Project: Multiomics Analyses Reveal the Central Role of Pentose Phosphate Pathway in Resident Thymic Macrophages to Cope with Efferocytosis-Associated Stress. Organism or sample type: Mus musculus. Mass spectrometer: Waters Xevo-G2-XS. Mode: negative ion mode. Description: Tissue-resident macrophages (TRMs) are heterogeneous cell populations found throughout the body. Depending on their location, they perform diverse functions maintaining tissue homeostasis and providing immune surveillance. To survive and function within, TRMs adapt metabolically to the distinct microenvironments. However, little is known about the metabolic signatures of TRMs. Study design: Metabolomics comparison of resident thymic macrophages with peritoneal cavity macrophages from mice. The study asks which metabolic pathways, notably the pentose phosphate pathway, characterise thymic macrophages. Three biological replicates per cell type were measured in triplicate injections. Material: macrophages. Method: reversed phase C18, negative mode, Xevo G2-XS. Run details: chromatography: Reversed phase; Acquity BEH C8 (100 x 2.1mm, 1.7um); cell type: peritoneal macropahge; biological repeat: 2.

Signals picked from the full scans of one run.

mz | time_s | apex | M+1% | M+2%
99.926 | 38 | 1.8e3 | - | -
191.020 | 40 | 3.7e4 | - | -
612.797 | 52 | 1.8e5 | - | -
824.724 | 52 | 1.2e5 | - | -
930.689 | 52 | 1.0e5 | - | -
400.867 | 53 | 4.7e5 | - | -
334.896 | 53 | 2.3e5 | - | -
162.961 | 53 | 2.1e5 | - | -
228.932 | 53 | 1.5e5 | - | -
268.925 | 53 | 1.4e5 | - | -
440.860 | 53 | 1.4e5 | - | -
546.824 | 53 | 1.1e5 | - | -
506.832 | 53 | 7.5e4 | - | -
480.853 | 53 | 4.9e4 | - | -
367.882 | 53 | 4.6e4 | - | -
154.062 | 58 | 3.9e3 | - | -
176.843 | 62 | 2.5e3 | - | -
95.980 | 62 | 1.7e3 | - | -
137.036 | 69 | 3.7e4 | - | -
180.840 | 72 | 2.0e3 | - | -
96.978 | 72 | 1.8e3 | - | -
254.918 | 73 | 1.8e3 | - | -
99.925 | 79 | 1.3e3 | - | -
232.935 | 80 | 2.3e3 | - | -
154.959 | 82 | 5.9e3 | - | -
95.980 | 82 | 1.9e3 | - | -
172.961 | 83 | 7.3e3 | - | -
254.919 | 90 | 1.6e3 | - | -
194.906 | 92 | 2.4e4 | - | -
195.906 | 92 | 3.1e3 | - | -
177.903 | 92 | 2.8e3 | - | -
272.883 | 92 | 1.5e3 | - | -
99.926 | 93 | 1.6e3 | - | -
196.905 | 95 | 1.6e3 | - | -
130.088 | 104 | 2.8e3 | - | -
130.087 | 112 | 5.7e3 | - | -
201.113 | 114 | 3.4e3 | - | -
250.947 | 115 | 2.2e3 | - | -
177.903 | 139 | 2.0e3 | - | -
177.056 | 144 | 2.2e4 | - | -
195.906 | 148 | 2.8e3 | - | -
177.903 | 155 | 2.3e3 | - | -
95.981 | 158 | 2.0e3 | - | -
135.971 | 159 | 2.2e3 | - | -
194.906 | 162 | 2.0e4 | - | -
116.929 | 162 | 1.2e4 | - | -
180.840 | 170 | 2.6e3 | - | -
171.139 | 171 | 3.0e3 | - | -
149.995 | 173 | 2.3e3 | - | -
95.980 | 173 | 2.1e3 | - | -
176.844 | 175 | 3.8e3 | - | -
146.966 | 179 | 2.8e3 | - | -
171.139 | 182 | 1.3e5 | - | -
309.171 | 184 | 2.0e4 | - | -
311.222 | 188 | 1.2e4 | - | -
176.843 | 191 | 4.0e3 | - | -
95.980 | 191 | 2.3e3 | - | -
185.154 | 192 | 2.7e4 | - | -
180.840 | 192 | 2.9e3 | - | -
178.842 | 194 | 6.7e3 | - | -
146.966 | 195 | 6.1e3 | - | -
135.971 | 196 | 5.7e3 | - | -
94.981 | 199 | 9.8e4 | - | -
199.170 | 202 | 4.3e5 | - | -
449.149 | 203 | 2.1e6 | - | -
270.207 | 205 | 1.1e4 | - | -
269.212 | 205 | 6.4e3 | - | -
271.227 | 208 | 1.6e4 | - | -
176.843 | 209 | 4.2e3 | - | -
225.185 | 211 | 5.5e4 | - | -
180.840 | 211 | 2.9e3 | - | -
213.186 | 212 | 4.3e4 | - | -
297.243 | 213 | 8.7e3 | - | -
299.258 | 218 | 6.9e3 | - | -
227.201 | 222 | 1.1e6 | 13 | -
283.263 | 223 | 6.1e3 | - | -
149.995 | 224 | 4.2e3 | - | -
256.236 | 227 | 7.5e3 | - | -
265.148 | 229 | 1.4e6 | - | -
297.152 | 229 | 3.8e5 | 12 | -
253.217 | 232 | 4.8e5 | 11 | -
241.217 | 234 | 4.2e5 | - | -
281.247 | 238 | 1.4e4 | - | -
311.168 | 239 | 9.8e5 | 14 | 3
256.236 | 245 | 4.1e6 | - | -
325.183 | 248 | 1.1e6 | 15 | -
281.248 | 253 | 7.9e5 | 15 | -
339.199 | 258 | 7.3e5 | - | -
269.248 | 259 | 1.2e6 | - | -
283.264 | 265 | 2.5e5 | - | -
135.972 | 267 | 1.1e4 | - | -
325.311 | 268 | 3.2e4 | - | -
284.268 | 272 | 3.5e6 | - | -
295.263 | 279 | 3.8e4 | - | -
146.966 | 281 | 1.2e4 | - | -
256.236 | 285 | 8.7e3 | - | -
339.326 | 291 | 4.2e5 | 17 | -
297.279 | 291 | 1.3e5 | - | -
377.272 | 301 | 3.6e4 | - | -
333.266 | 302 | 5.5e4 | - | -
283.264 | 306 | 2.4e6 | 19 | -
205.160 | 307 | 3.5e6 | - | -
331.266 | 307 | 1.0e6 | 19 | -
325.183 | 312 | 5.5e4 | - | -
339.199 | 312 | 4.3e4 | - | -
790.537 | 313 | 1.5e5 | 40 | -
746.511 | 313 | 1.3e5 | - | -
722.511 | 313 | 9.1e4 | 49 | -
766.537 | 313 | 7.5e4 | - | -
748.525 | 313 | 4.5e4 | - | -
885.548 | 322 | 3.4e6 | 47 | 12
747.516 | 324 | 6.5e5 | 37 | -
746.513 | 326 | 2.8e5 | - | -
764.552 | 330 | 9.0e4 | - | -
766.540 | 333 | 6.6e4 | - | -
819.550 | 335 | 2.8e4 | - | -
871.581 | 336 | 4.2e4 | 44 | -
843.549 | 337 | 3.8e4 | 45 | -
821.565 | 339 | 3.8e4 | 39 | -
149.995 | 346 | 5.9e4 | - | -
146.966 | 351 | 8.2e3 | - | -
265.147 | 357 | 1.7e5 | 9 | -
135.971 | 357 | 1.3e5 | - | -
572.481 | 357 | 5.7e4 | - | -
311.168 | 357 | 4.4e4 | - | -
293.179 | 357 | 3.3e4 | - | -
339.199 | 357 | 3.3e4 | - | -
821.497 | 369 | 6.3e4 | 44 | -
178.842 | 370 | 2.4e4 | - | -
134.895 | 370 | 1.6e4 | - | -
176.843 | 370 | 1.4e4 | - | -
116.929 | 370 | 1.1e4 | - | -
118.924 | 371 | 1.9e4 | - | -
180.840 | 371 | 8.7e3 | - | -
753.548 | 374 | 1.3e5 | - | -
162.960 | 378 | 1.3e4 | - | -
146.966 | 381 | 1.8e4 | - | -
118.925 | 383 | 2.6e3 | - | -
253.216 | 384 | 1.2e4 | - | -
241.217 | 384 | 5.7e3 | - | -
180.840 | 388 | 3.1e3 | - | -
118.010 | 400 | 3.5e3 | - | -
154.960 | 404 | 1.7e4 | - | -
95.981 | 407 | 2.9e3 | - | -
194.952 | 410 | 3.5e3 | - | -
254.919 | 412 | 3.1e3 | - | -
162.960 | 423 | 2.8e3 | - | -
272.883 | 428 | 2.3e3 | - | -
99.926 | 430 | 2.3e3 | - | -
254.920 | 432 | 2.4e3 | - | -
196.904 | 446 | 2.2e3 | - | -
180.840 | 450 | 1.8e3 | - | -
146.967 | 470 | 1.5e3 | - | -
254.919 | 477 | 1.7e3 | - | -
194.951 | 480 | 1.8e3 | - | -
118.993 | 480 | 1.6e3 | - | -
254.918 | 509 | 1.6e3 | - | -
